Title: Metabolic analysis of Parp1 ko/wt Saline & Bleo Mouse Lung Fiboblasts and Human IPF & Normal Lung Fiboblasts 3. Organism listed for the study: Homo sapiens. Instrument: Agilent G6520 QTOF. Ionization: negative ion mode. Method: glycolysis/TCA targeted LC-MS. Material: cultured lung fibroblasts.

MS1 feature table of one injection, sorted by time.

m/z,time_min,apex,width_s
345.010,7.09,7.2e2,12
746.504,7.11,1.0e3,37
452.093,7.11,9.9e2,51
319.225,7.12,1.1e3,35
208.070,7.12,1.0e3,17
379.247,7.14,2.1e3,64
374.168,7.14,9.1e2,24
644.288,7.14,7.5e2,38
269.247,7.14,7.3e2,20
497.130,7.16,1.7e3,53
121.032,7.16,1.3e3,44
203.084,7.16,7.5e2,8
480.222,7.16,7.3e2,66
253.216,7.17,1.9e3,18
151.044,7.17,1.0e3,10
780.022,7.17,9.2e2,8
706.310,7.17,8.8e2,60
299.001,7.17,8.0e2,21
884.007,7.17,7.6e2,43
92.025,7.19,1.1e3,29
621.297,7.21,2.6e3,33
303.232,7.21,2.0e3,48
1046.007,7.21,8.8e2,76
331.190,7.21,7.9e2,39
999.005,7.21,7.3e2,8
707.308,7.22,2.5e3,57
175.090,7.22,2.1e3,9
174.992,7.22,7.7e2,7
243.079,7.24,2.9e3,9
121.034,7.24,1.2e3,9
305.017,7.24,1.1e3,31
296.133,7.26,7.6e2,6
176.044,7.27,1.6e3,125
330.191,7.27,1.4e3,22
172.957,7.27,1.1e3,13
133.014,7.27,8.0e2,44
354.232,7.27,7.5e2,8
208.071,7.29,1.3e3,41
999.017,7.29,8.5e2,58
171.007,7.31,1.6e3,25
390.197,7.31,1.4e3,44
595.283,7.31,8.1e2,19
663.316,7.34,1.0e3,24
608.319,7.36,1.1e3,48
298.998,7.36,1.0e3,9
541.135,7.37,1.2e3,40
196.076,7.37,1.2e3,8
910.556,7.37,7.9e2,20
598.305,7.39,1.5e3,22
541.131,7.39,1.2e3,13
235.180,7.39,1.0e3,55
889.576,7.39,1.0e3,19
159.101,7.41,1.4e3,41
319.092,7.41,9.3e2,27
185.116,7.41,7.5e2,29
415.215,7.42,2.1e3,23
890.590,7.42,1.9e3,38
711.624,7.42,1.6e3,16
884.538,7.42,1.5e3,18
305.246,7.42,9.8e2,29
935.964,7.42,8.9e2,12
282.253,7.42,7.6e2,22
145.086,7.44,2.5e3,21
888.574,7.44,2.1e3,25
882.528,7.44,2.0e3,20
595.288,7.44,1.4e3,14
349.205,7.44,9.1e2,6
709.617,7.44,8.2e2,14
196.079,7.46,1.1e3,11
194.094,7.46,9.9e2,12
271.085,7.47,7.4e2,41
61.988,7.49,1.8e3,23
880.512,7.49,1.2e3,21
416.222,7.49,9.3e2,20
193.053,7.51,1.6e3,147
215.164,7.51,7.4e2,31
175.094,7.52,2.8e3,31
390.195,7.52,1.2e3,6
172.958,7.52,1.2e3,4
349.201,7.52,1.1e3,39
317.208,7.54,8.9e2,8
854.499,7.54,8.7e2,25
129.091,7.56,1.3e3,59
157.085,7.56,8.0e2,15
233.118,7.57,1.5e3,50
319.228,7.57,1.1e3,28
708.649,7.57,1.0e3,23
157.122,7.59,2.2e3,100
270.207,7.61,1.0e3,8
1007.998,7.61,9.8e2,57
298.999,7.61,8.3e2,12
994.029,7.61,7.9e2,24
271.205,7.62,1.4e3,36
354.231,7.62,1.2e3,14
189.126,7.62,1.1e3,37
860.542,7.66,2.2e3,32
316.191,7.66,2.0e3,14
243.082,7.66,1.1e3,23
857.516,7.67,8.7e2,27
198.084,7.67,8.0e2,15
173.094,7.69,2.4e3,87
858.527,7.69,1.5e3,28
235.177,7.69,9.5e2,22
892.604,7.71,1.3e3,48
485.116,7.71,9.2e2,15
318.098,7.71,8.3e2,16
196.074,7.71,7.3e2,27
130.087,7.74,1.5e3,75
861.548,7.74,1.1e3,37
354.236,7.74,1.0e3,29
237.088,7.74,8.8e2,8
171.005,7.74,8.2e2,18
859.534,7.74,7.8e2,37
172.103,7.76,1.0e3,17
856.510,7.77,1.2e3,23
176.988,7.77,9.1e2,43
237.092,7.79,9.9e2,32
182.012,7.82,3.3e3,36
285.100,7.82,2.3e3,95
749.512,7.82,7.8e2,25
830.496,7.84,1.5e3,21
851.561,7.84,1.0e3,23
728.993,7.86,2.1e3,28
693.973,7.86,1.5e3,26
796.019,7.86,1.2e3,61
357.930,7.86,1.1e3,29
1046.004,7.86,1.1e3,35
113.021,7.86,1.1e3,22
999.015,7.86,9.9e2,56
293.076,7.86,7.2e2,16
817.580,7.87,1.0e3,6
223.019,7.87,8.7e2,83
299.002,7.87,8.2e2,11
725.519,7.87,7.8e2,8
1007.985,7.87,7.7e2,8
294.069,7.89,1.7e3,32
831.500,7.89,8.6e2,16
404.757,7.89,8.2e2,20
540.140,7.89,7.3e2,17
317.123,7.92,9.5e2,12
795.531,7.92,8.8e2,24
894.620,7.92,7.6e2,35
868.603,7.94,3.2e3,24
723.498,7.94,1.4e3,23
827.567,7.94,7.2e2,14
822.531,7.96,3.1e3,20
870.619,7.96,2.4e3,25
820.517,7.96,2.4e3,24
852.573,7.96,1.3e3,26
858.525,7.96,7.5e2,18
794.533,7.99,1.4e3,24
420.223,7.99,9.9e2,8
172.100,7.99,9.1e2,17
826.553,8.01,1.7e3,37
1008.003,8.01,1.0e3,17
605.997,8.02,2.0e3,210
1042.040,8.02,1.9e3,41
1176.234,8.02,1.3e3,39
1062.016,8.02,1.2e3,63
1031.015,8.02,1.1e3,160
183.008,8.02,1.0e3,24
317.120,8.02,9.2e2,27
725.509,8.02,8.4e2,18
199.167,8.02,8.0e2,22
796.520,8.04,3.0e3,21
347.008,8.04,1.2e3,7
897.014,8.04,1.0e3,20
828.991,8.04,8.3e2,34
819.581,8.04,7.5e2,26
725.518,8.07,9.5e2,21
171.135,8.09,1.9e3,45
772.537,8.09,1.3e3,8
828.571,8.09,1.1e3,20
830.581,8.11,1.1e3,23
150.933,8.11,7.3e2,30
800.543,8.12,1.9e3,22
798.529,8.12,1.6e3,21
780.027,8.12,1.2e3,48
116.075,8.14,9.9e2,14
766.505,8.14,8.1e2,13
773.540,8.14,7.5e2,12
802.558,8.16,3.5e3,53
179.056,8.16,9.7e2,42
701.510,8.17,1.7e3,17
393.766,8.17,1.0e3,22
603.958,8.17,7.6e2,92
780.480,8.19,1.3e3,16
799.535,8.19,7.8e2,18
385.247,8.21,1.2e3,40
848.541,8.22,2.0e3,21
850.556,8.22,1.8e3,46
772.521,8.22,1.5e3,13
220.116,8.24,8.6e2,20
269.247,8.24,8.0e2,22
744.513,8.26,1.4e3,13
349.078,8.26,7.5e2,20
172.957,8.27,1.3e3,67
745.512,8.27,1.1e3,20
773.527,8.27,1.0e3,12
367.210,8.27,7.4e2,11
715.969,8.29,7.8e2,14
462.174,8.32,8.3e2,28
223.022,8.32,8.1e2,13
387.011,8.32,8.1e2,4
464.153,8.32,7.9e2,24
746.507,8.34,1.8e3,17
771.242,8.34,7.3e2,16
131.072,8.37,1.3e3,45
222.134,8.39,2.5e3,22
560.151,8.39,9.9e2,27
193.056,8.41,1.7e3,20
381.248,8.41,9.5e2,11
524.174,8.42,1.3e3,35
536.155,8.42,1.2e3,24
304.052,8.44,2.0e3,44
319.225,8.44,8.1e2,32
177.039,8.44,7.3e2,25
406.150,8.46,1.6e3,35
136.032,8.46,1.2e3,39
179.052,8.46,8.2e2,6
541.135,8.47,1.8e3,47
340.999,8.47,1.1e3,34
325.031,8.49,1.7e3,19
171.058,8.49,9.9e2,9
736.503,8.49,7.7e2,21
329.236,8.49,7.2e2,26
535.152,8.51,3.4e3,27
303.228,8.51,1.6e3,8
184.097,8.51,1.1e3,23
305.246,8.51,8.6e2,55
278.152,8.52,1.4e3,23
253.217,8.56,1.9e3,40
188.103,8.56,7.6e2,58
235.180,8.57,1.1e3,22
269.245,8.57,1.0e3,23
173.099,8.57,8.3e2,8
331.127,8.59,1.6e3,21
325.032,8.59,1.3e3,9
121.032,8.59,1.1e3,22
269.078,8.61,2.7e3,36
261.058,8.61,1.4e3,17
74.025,8.62,2.0e3,18
241.216,8.62,1.7e3,160
171.053,8.62,1.6e3,15
514.282,8.64,2.1e3,31
485.120,8.64,1.6e3,61
286.099,8.64,1.1e3,28
157.086,8.64,1.1e3,4
172.096,8.64,7.7e2,5
369.227,8.66,3.1e3,40
285.103,8.66,2.2e3,21
192.066,8.66,1.9e3,23
193.053,8.66,1.5e3,26
181.965,8.66,1.1e3,11
163.040,8.66,9.0e2,21
578.191,8.66,8.5e2,20
706.466,8.67,1.0e3,18
414.067,8.67,9.5e2,7
199.169,8.67,7.8e2,34
252.156,8.69,1.1e3,15
261.057,8.71,1.6e3,20
284.264,8.71,1.5e3,8
1007.995,8.71,8.7e2,35
370.230,8.71,8.7e2,18
311.168,8.71,7.8e2,25
405.204,8.72,1.6e3,26
682.588,8.72,1.2e3,10
390.209,8.72,1.1e3,24
745.505,8.72,1.1e3,26
748.514,8.72,1.0e3,37
223.019,8.72,7.7e2,24
174.992,8.72,7.2e2,18
407.201,8.74,9.7e2,22
247.040,8.76,2.5e3,29
684.602,8.76,2.1e3,24
721.498,8.76,1.1e3,26
410.124,8.76,1.1e3,14
221.020,8.76,8.6e2,18
978.983,8.76,8.3e2,19
352.120,8.77,3.4e3,21
537.004,8.77,1.5e3,21
631.144,8.77,1.3e3,19
846.644,8.77,7.3e2,15
604.144,8.77,7.2e2,25
117.055,8.79,2.1e3,31
387.193,8.79,8.0e2,25
235.179,8.79,7.2e2,13
158.082,8.81,3.1e3,39
602.149,8.81,2.9e3,21
159.081,8.81,7.5e2,11
977.194,8.82,1.3e3,24
423.093,8.82,1.2e3,23
408.149,8.82,1.0e3,22
756.151,8.82,8.9e2,24
451.089,8.86,1.8e3,26
128.033,8.86,1.4e3,54
288.977,8.86,7.2e2,14
1037.066,8.86,7.1e2,48
852.178,8.87,1.3e3,25
228.051,8.87,1.2e3,21
727.163,8.87,1.1e3,30
773.057,8.87,9.6e2,48
789.026,8.87,9.5e2,43
748.521,8.87,9.2e2,10
881.162,8.89,9.8e2,33
348.999,8.89,9.3e2,15
523.029,8.91,8.3e2,18
347.002,8.92,1.4e3,16
912.045,8.92,1.0e3,13
787.027,8.94,1.0e3,18
1102.212,8.94,8.7e2,12
1003.213,8.96,8.8e2,13
897.065,8.97,8.6e2,5
629.177,9.01,2.4e3,43
995.025,9.01,9.6e2,59
1102.207,9.01,8.7e2,44
252.021,9.04,1.2e3,28
128.005,9.04,9.4e2,8
228.053,9.04,7.2e2,9
228.160,9.06,2.0e3,31
896.045,9.07,2.8e3,13
1126.619,9.07,2.6e3,25
938.596,9.07,9.8e2,23
753.073,9.09,2.8e3,33
999.604,9.09,1.0e3,16
631.152,9.09,8.6e2,9
1129.121,9.09,8.5e2,30
1189.127,9.11,2.8e3,23
157.122,9.11,1.6e3,15
115.073,9.11,1.1e3,9
253.214,9.12,1.0e3,5
937.098,9.12,1.0e3,24
121.029,9.14,2.3e3,32
503.043,9.14,1.7e3,33
1127.624,9.14,1.1e3,28
936.598,9.16,2.1e3,23
1064.109,9.16,1.9e3,23
752.077,9.17,3.5e3,33
1003.104,9.17,2.3e3,27
1189.627,9.17,1.8e3,23
375.036,9.17,1.0e3,24
1008.000,9.17,8.8e2,97
1003.207,9.17,8.2e2,10
1063.613,9.19,3.3e3,26
807.988,9.19,1.9e3,138
978.975,9.19,1.0e3,63
127.006,9.21,2.8e3,30
1197.621,9.21,8.9e2,22
387.016,9.21,7.6e2,6
376.032,9.22,1.6e3,32
875.593,9.22,8.9e2,23
106.980,9.24,9.7e2,26
285.101,9.26,1.2e3,22
628.058,9.26,1.1e3,34
247.043,9.26,7.8e2,14
494.241,9.27,3.2e3,19
171.101,9.27,8.1e2,19
1021.088,9.29,1.4e3,41
875.582,9.29,7.7e2,6
199.169,9.29,7.5e2,19
1146.107,9.31,1.0e3,39
896.051,9.34,2.6e3,17
241.217,9.34,1.7e3,98
898.070,9.34,9.7e2,44
223.019,9.34,9.0e2,11
912.049,9.36,1.0e3,40
214.143,9.36,7.7e2,17
168.016,9.37,8.1e2,24
410.124,9.39,7.3e2,16
771.060,9.41,2.2e3,50
646.044,9.41,1.2e3,25
299.101,9.41,7.5e2,17
521.031,9.42,3.1e3,32
152.001,9.42,2.9e3,16
787.033,9.42,1.1e3,49
196.027,9.42,1.1e3,12
977.192,9.42,9.7e2,21
813.549,9.42,9.6e2,26
157.122,9.44,2.1e3,69
537.005,9.46,1.6e3,19
171.137,9.46,1.5e3,33
144.066,9.46,1.4e3,24
222.134,9.46,1.0e3,40
451.088,9.46,9.2e2,18
178.048,9.47,1.7e3,38
178.018,9.47,1.6e3,9
130.086,9.47,1.1e3,77
193.054,9.47,1.0e3,18
437.074,9.47,1.0e3,26
261.060,9.49,1.4e3,26
208.069,9.49,8.0e2,13
235.178,9.49,7.2e2,21
286.977,9.51,2.6e3,40
74.024,9.51,1.9e3,36
285.100,9.51,1.3e3,9
471.104,9.51,1.3e3,42
316.115,9.52,1.4e3,33
647.158,9.52,1.2e3,22
792.566,9.52,7.8e2,37
721.499,9.54,7.7e2,30
